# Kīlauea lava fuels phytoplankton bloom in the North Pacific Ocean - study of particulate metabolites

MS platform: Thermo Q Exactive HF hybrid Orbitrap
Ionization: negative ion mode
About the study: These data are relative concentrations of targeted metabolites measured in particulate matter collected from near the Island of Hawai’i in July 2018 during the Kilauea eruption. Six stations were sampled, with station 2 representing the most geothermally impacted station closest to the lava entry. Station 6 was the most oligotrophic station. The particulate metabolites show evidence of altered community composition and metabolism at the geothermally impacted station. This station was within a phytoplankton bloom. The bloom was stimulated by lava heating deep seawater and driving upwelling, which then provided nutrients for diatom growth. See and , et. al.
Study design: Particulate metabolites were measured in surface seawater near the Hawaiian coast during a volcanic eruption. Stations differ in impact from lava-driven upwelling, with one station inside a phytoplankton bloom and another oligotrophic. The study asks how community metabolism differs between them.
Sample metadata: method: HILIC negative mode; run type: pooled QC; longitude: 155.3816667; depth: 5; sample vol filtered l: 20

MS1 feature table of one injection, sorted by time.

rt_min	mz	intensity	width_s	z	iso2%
2.43	156.943	8.4e4	22	-	-
2.43	120.056	7.1e4	10	-	-
2.44	268.072	1.3e5	36	-	-
2.44	235.954	1.3e5	20	-	-
2.46	272.884	1.7e5	43	-	-
2.46	256.086	1.3e5	19	-	-
2.46	61.028	1.1e5	6	-	-
2.46	210.932	9.9e4	26	-	-
2.47	60.869	3.1e5	4	-	-
2.47	164.035	1.3e5	32	-	-
2.49	61.115	3.3e5	6	-	-
2.49	366.036	7.8e4	8	-	-
2.50	98.024	1.0e5	54	-	-
2.50	310.903	8.4e4	20	-	-
2.50	338.910	8.4e4	8	-	-
2.52	86.024	8.1e4	4	-	-
2.53	60.974	9.8e4	7	-	-
2.53	258.099	9.6e4	26	-	-
2.55	134.960	1.6e5	39	-	-
2.55	346.872	1.3e5	58	-	-
2.55	140.071	6.6e4	11	-	-
2.57	156.996	1.0e5	22	-	-
2.57	196.903	8.7e4	19	-	-
2.58	227.764	1.3e5	19	-	-
2.58	250.145	8.6e4	9	-	-
2.63	96.976	3.2e5	144	-	-
2.63	61.036	1.0e5	21	-	-
2.63	61.004	9.4e4	5	-	-
2.63	355.098	5.6e4	7	-	-
2.66	84.008	1.0e5	33	-	-
2.67	357.062	8.2e4	14	-	-
2.67	239.113	5.6e4	12	-	-
2.69	60.974	1.1e5	7	-	-
2.69	140.965	7.3e4	20	-	-
2.77	280.265	1.1e5	84	-	-
2.77	137.027	5.2e4	7	-	-
2.80	265.148	1.2e5	81	-	-
2.80	411.090	1.1e5	16	-	-
2.80	241.083	7.5e4	7	-	-
2.81	61.017	2.6e5	7	-	-
2.81	292.892	1.2e5	29	-	-
2.81	238.109	8.9e4	13	-	-
2.81	105.935	6.6e4	9	-	-
2.83	60.967	2.0e5	8	-	-
2.83	186.113	1.1e5	28	-	-
2.85	60.869	2.5e5	8	-	-
2.86	107.035	2.5e5	7	-	-
2.88	348.870	9.2e4	10	-	-
2.89	167.057	3.0e5	312	-	-
2.89	61.027	2.0e5	30	-	-
2.89	325.185	9.1e4	9	-	-
2.92	154.998	7.5e4	6	-	-
2.92	281.249	6.7e4	7	-	-
2.94	227.761	1.4e5	20	-	-
2.96	64.000	9.4e4	8	-	-
2.97	60.967	1.3e5	7	-	-
2.97	60.974	1.1e5	13	-	-
2.97	61.010	9.5e4	9	-	-
2.99	61.036	1.3e5	10	-	-
2.99	336.080	1.1e5	9	-	-
2.99	61.037	8.7e4	7	-	-
3.00	562.875	1.7e5	40	-	-
3.00	298.957	1.0e5	9	-	-
3.02	60.947	1.7e5	9	-	-
3.02	292.892	1.0e5	8	-	-
3.02	211.282	8.7e4	37	-	-
3.03	426.839	9.7e4	20	-	-
3.05	98.955	1.1e5	12	-	-
3.05	125.899	8.2e4	48	-	-
3.05	171.024	8.0e4	6	-	-
3.05	148.112	7.9e4	15	-	-
3.06	79.956	1.4e5	28	-	-
3.06	312.171	8.8e4	30	-	-
3.06	428.837	7.5e4	13	-	-
3.10	109.040	2.8e5	5	-	-
3.10	91.029	2.5e5	7	-	-
3.10	82.040	1.8e5	10	-	-
3.11	121.028	2.9e5	26	-	-
3.13	60.869	3.4e5	8	-	-
3.13	156.996	1.0e5	43	-	-
3.13	156.943	8.5e4	23	-	-
3.14	84.008	9.9e4	43	-	-
3.14	283.629	9.5e4	345	-	-
3.16	60.967	1.2e5	7	-	-
3.16	209.045	1.1e5	12	-	-
3.17	117.018	9.3e4	9	-	-
3.17	212.937	8.9e4	15	-	-
3.17	129.091	8.0e4	11	-	-
3.19	238.109	7.8e4	18	-	-
3.21	140.010	2.2e5	23	-	-
3.21	311.169	1.1e5	31	-	-
3.21	227.764	1.1e5	13	-	-
3.25	194.940	1.1e5	42	-	-
3.25	117.091	5.8e4	11	-	-
3.27	60.947	1.8e5	24	-	-
3.27	325.185	6.5e4	14	-	-
3.28	265.158	8.4e4	22	-	-
3.30	182.012	1.9e5	26	-	-
3.30	121.982	9.0e4	4	-	-
3.31	206.046	1.2e5	71	-	-
